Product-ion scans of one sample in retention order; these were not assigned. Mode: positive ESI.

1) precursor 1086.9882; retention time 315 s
'332.331' '100'
'91.055' '20'
'303.333' '14'
'240.268' '14'
'267.211' '5'
'722.657' '5'
'830.929' '4'
'288.231' '4'
'384.196' '4'
'352.282' '4'
'94.894' '4'

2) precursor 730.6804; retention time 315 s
'332.331' '100'
'91.055' '30'
'240.268' '21'
'218.232' '11'
'58.066' '10'

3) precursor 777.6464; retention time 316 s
'332.331' '100'
'91.055' '34'
'219.053' '30'
'240.268' '17'
'58.066' '15'
'332.286' '8'
'303.326' '8'
'262.994' '5'
'64.012' '4'
'173.066' '4'

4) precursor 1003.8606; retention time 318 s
'332.331' '100'
'91.055' '31'
'240.268' '20'
'333.334' '4'

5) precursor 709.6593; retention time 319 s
'332.330' '100'
'91.055' '34'
'240.268' '20'
'58.066' '14'

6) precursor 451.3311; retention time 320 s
'212.070' '100'
'451.331' '41'
'238.085' '41'
'219.048' '33'
'214.086' '20'
'252.268' '10'
'185.059' '7'
'303.342' '7'
'138.847' '6'
'81.888' '5'
'303.138' '5'
'325.343' '5'
'337.882' '5'
'195.067' '5'

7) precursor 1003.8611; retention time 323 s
'332.330' '100'
'91.055' '31'
'240.268' '19'
'219.044' '8'
'333.333' '7'

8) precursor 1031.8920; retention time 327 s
'332.330' '100'
'360.361' '99'
'91.055' '58'
'268.300' '20'
'240.269' '17'
'219.043' '15'
'219.068' '7'
'303.338' '5'
'333.332' '4'
'361.365' '4'
'939.278' '4'
'630.548' '4'
'360.311' '4'
'185.231' '3'

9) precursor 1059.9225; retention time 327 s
'360.362' '100'
'91.055' '33'
'268.299' '20'
'361.365' '8'

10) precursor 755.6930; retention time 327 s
'360.362' '100'
'91.055' '34'
'268.299' '20'
'58.066' '15'

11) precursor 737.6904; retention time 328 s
'360.362' '100'
'332.330' '94'
'91.055' '57'
'58.066' '30'
'240.268' '24'
'219.038' '23'
'268.300' '21'
'523.470' '9'
'303.323' '7'
'682.815' '5'
'554.165' '4'

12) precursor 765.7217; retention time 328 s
'360.362' '100'
'91.055' '32'
'268.299' '19'
'58.066' '13'
'551.502' '9'

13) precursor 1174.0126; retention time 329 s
'360.361' '100'
'91.055' '30'
'268.300' '21'
'303.334' '8'
'383.180' '5'
'1019.495' '5'
'1104.054' '5'
'850.292' '5'
'968.737' '5'
'325.289' '4'

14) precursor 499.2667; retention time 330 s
'499.267' '100'
'142.938' '28'
'219.036' '14'
'219.062' '6'
'303.317' '5'
'219.211' '4'
'348.312' '3'
'365.722' '3'
'237.848' '3'

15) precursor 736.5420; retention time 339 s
'74.097' '100'
'57.070' '15'
'495.265' '11'
'219.042' '9'
'439.202' '8'
'551.327' '5'
'383.139' '4'
'607.388' '3'
'327.079' '3'

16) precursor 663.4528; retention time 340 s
'495.265' '100'
'439.202' '62'
'383.140' '47'
'551.327' '33'
'327.078' '32'
'663.460' '22'
'57.070' '21'
'607.387' '8'
'219.059' '4'
'219.031' '4'
'55.028' '3'

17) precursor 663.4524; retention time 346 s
'495.265' '100'
'439.202' '64'
'383.140' '49'
'327.077' '41'
'551.328' '35'
'57.070' '22'
'607.391' '7'
'55.028' '4'
'219.046' '3'
'251.047' '3'

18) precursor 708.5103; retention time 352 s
'495.265' '100'
'439.203' '58'
'551.327' '56'
'383.140' '40'
'607.389' '32'
'327.077' '21'
'57.070' '17'
'663.451' '7'
'219.064' '4'
'55.028' '3'

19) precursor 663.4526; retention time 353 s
'495.265' '100'
'439.203' '62'
'383.140' '49'
'327.077' '38'
'551.328' '35'
'57.071' '24'
'607.390' '7'
'55.028' '3'
'251.046' '3'

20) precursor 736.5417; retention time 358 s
'74.097' '100'
'57.071' '14'
'495.265' '10'
'439.203' '7'
'551.328' '6'
'383.140' '5'
'607.390' '3'

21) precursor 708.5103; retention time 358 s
'495.265' '100'
'439.202' '63'
'551.328' '57'
'383.140' '44'
'607.390' '32'
'327.078' '22'
'57.070' '17'
'663.454' '7'
'55.028' '4'

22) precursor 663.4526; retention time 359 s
'495.265' '100'
'439.203' '67'
'383.140' '51'
'327.077' '38'
'551.328' '34'
'57.071' '23'
'607.390' '8'
'251.046' '3'
'55.028' '3'
'663.444' '3'

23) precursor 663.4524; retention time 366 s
'495.265' '100'
'439.202' '63'
'383.140' '50'
'327.077' '39'
'551.328' '37'
'57.070' '24'
'607.390' '8'
'55.028' '4'
'251.047' '3'

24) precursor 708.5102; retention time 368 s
'495.265' '100'
'439.203' '65'
'551.328' '53'
'383.140' '46'
'607.390' '29'
'327.077' '23'
'57.070' '16'
'663.452' '8'
'55.028' '3'

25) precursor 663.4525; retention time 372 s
'495.265' '100'
'439.202' '61'
'383.140' '49'
'327.077' '44'
'551.327' '39'
'57.070' '23'
'607.390' '8'
'251.046' '4'
'55.028' '3'

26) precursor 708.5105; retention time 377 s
'495.265' '100'
'439.203' '63'
'551.328' '57'
'383.140' '45'
'607.390' '34'
'327.078' '24'
'57.070' '14'
'663.454' '9'
'74.097' '6'
'303.331' '4'
'55.028' '3'

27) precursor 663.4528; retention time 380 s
'495.264' '100'
'439.203' '68'
'383.141' '53'
'327.078' '41'
'551.328' '41'
'57.070' '27'
'663.452' '14'
'607.391' '12'
'219.045' '8'
'219.071' '6'
'74.097' '4'
'55.028' '4'
'495.181' '4'
'303.312' '4'

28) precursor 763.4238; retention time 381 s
'763.423' '100'
'643.471' '20'
'219.057' '14'
'74.097' '7'
'492.943' '3'
'57.071' '3'
'106.023' '3'
'369.100' '2'
'56.897' '2'
'71.086' '2'
'96.917' '2'

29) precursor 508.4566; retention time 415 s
'74.097' '100'
'57.071' '14'
'219.045' '6'
'284.294' '3'

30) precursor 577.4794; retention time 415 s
'577.479' '100'
'95.086' '11'
'57.070' '11'
'81.070' '10'
'69.070' '9'
'299.258' '9'
'71.086' '8'
'109.101' '7'
'67.055' '6'
'313.273' '4'
'83.086' '4'
'303.342' '4'
'97.101' '4'
'123.117' '4'

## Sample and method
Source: Streptomyces sp.
MS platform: Q Exactive HF
This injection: method: high mass range acquisition
Dataset: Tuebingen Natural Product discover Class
